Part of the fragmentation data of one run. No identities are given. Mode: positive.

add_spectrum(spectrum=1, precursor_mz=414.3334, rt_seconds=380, mz=[121.062, 121.103, 149.101, 159.121, 165.092, 209.121, 271.154, 272.155, 291.239, 337.235, 359.208, 382.764, 397.295, 398.303], intensity=[11, 6, 7, 7, 15, 10, 100, 17, 6, 17, 7, 6, 40, 17])

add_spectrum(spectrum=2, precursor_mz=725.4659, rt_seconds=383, mz=[226.947, 248.160, 281.072, 331.232, 585.932, 598.345, 599.344, 612.249, 613.350, 613.392, 629.231, 712.725, 722.524, 723.568], intensity=[33, 36, 34, 56, 34, 100, 52, 43, 41, 54, 37, 38, 52, 38])

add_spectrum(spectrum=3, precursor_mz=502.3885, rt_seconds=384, mz=[121.063, 133.085, 155.068, 165.090, 247.207, 271.163, 291.231, 359.203, 360.210, 361.210, 379.278, 485.345, 486.350, 487.348], intensity=[10, 11, 15, 8, 17, 7, 18, 44, 10, 7, 9, 100, 53, 11])

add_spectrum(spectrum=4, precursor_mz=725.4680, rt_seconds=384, mz=[177.116, 197.118, 241.187, 288.156, 353.056, 441.322, 450.207, 455.212, 481.242, 501.306, 517.314, 598.343, 599.351, 668.387], intensity=[28, 24, 24, 22, 24, 23, 25, 25, 30, 38, 24, 100, 38, 25])

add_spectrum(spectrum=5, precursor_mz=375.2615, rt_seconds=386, mz=[111.080, 116.071, 117.072, 155.110, 186.923, 259.129, 271.158, 288.061, 306.137, 314.121, 317.215, 356.328, 373.211, 373.238], intensity=[44, 100, 45, 64, 47, 58, 45, 62, 52, 49, 72, 56, 50, 96])

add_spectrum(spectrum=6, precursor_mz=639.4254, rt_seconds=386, mz=[149.133, 171.084, 229.087, 360.118, 451.213, 515.370, 533.251, 564.241, 565.244, 566.236, 569.334, 593.235, 622.239, 637.264], intensity=[35, 37, 38, 37, 35, 44, 39, 71, 73, 35, 37, 37, 47, 100])

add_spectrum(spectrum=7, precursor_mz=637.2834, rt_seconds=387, mz=[158.093, 226.951, 307.190, 319.221, 320.225, 443.045, 537.237, 565.239, 593.226, 596.009, 609.252, 617.426, 622.243, 635.456], intensity=[56, 61, 63, 50, 63, 50, 68, 87, 58, 54, 83, 55, 100, 85])

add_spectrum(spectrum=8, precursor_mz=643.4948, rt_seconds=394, mz=[167.140, 285.241, 299.161, 307.131, 340.310, 397.822, 481.424, 483.204, 551.278, 553.748, 640.415, 641.255, 641.287, 641.418], intensity=[54, 60, 54, 56, 65, 51, 50, 57, 51, 50, 100, 74, 64, 63])

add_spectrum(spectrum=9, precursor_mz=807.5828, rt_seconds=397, mz=[109.107, 147.118, 226.951, 295.239, 322.876, 350.179, 447.273, 499.255, 528.271, 659.454, 724.446, 747.528, 748.526, 803.403], intensity=[50, 70, 87, 49, 57, 68, 56, 71, 59, 48, 50, 100, 92, 57])

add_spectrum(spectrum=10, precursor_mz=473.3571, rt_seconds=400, mz=[156.073, 166.087, 185.091, 195.968, 207.173, 209.117, 274.138, 315.173, 317.211, 319.157, 383.882, 424.161, 429.197, 470.371], intensity=[67, 73, 71, 87, 87, 89, 67, 70, 71, 100, 83, 86, 73, 68])

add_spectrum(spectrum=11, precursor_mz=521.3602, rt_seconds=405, mz=[151.120, 155.062, 271.151, 288.879, 318.666, 346.187, 381.187, 421.212, 437.782, 454.215, 468.259, 470.743, 479.985, 518.295], intensity=[76, 79, 88, 78, 95, 81, 79, 100, 78, 93, 76, 78, 78, 76])

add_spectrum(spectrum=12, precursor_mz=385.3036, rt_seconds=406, mz=[159.091, 172.942, 247.095, 268.174, 286.058, 287.143, 295.188, 308.157, 335.703, 347.328, 353.168, 367.329, 371.234, 383.216], intensity=[76, 65, 82, 75, 73, 67, 71, 100, 96, 78, 84, 64, 80, 67])

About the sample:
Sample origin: Cyanobacteria
Instrument: maXis
Preparation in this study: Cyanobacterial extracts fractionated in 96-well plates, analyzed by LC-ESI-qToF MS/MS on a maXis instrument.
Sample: method: LC-ESI-qToF MS/MS, maXis
Study: Cyanobacteria
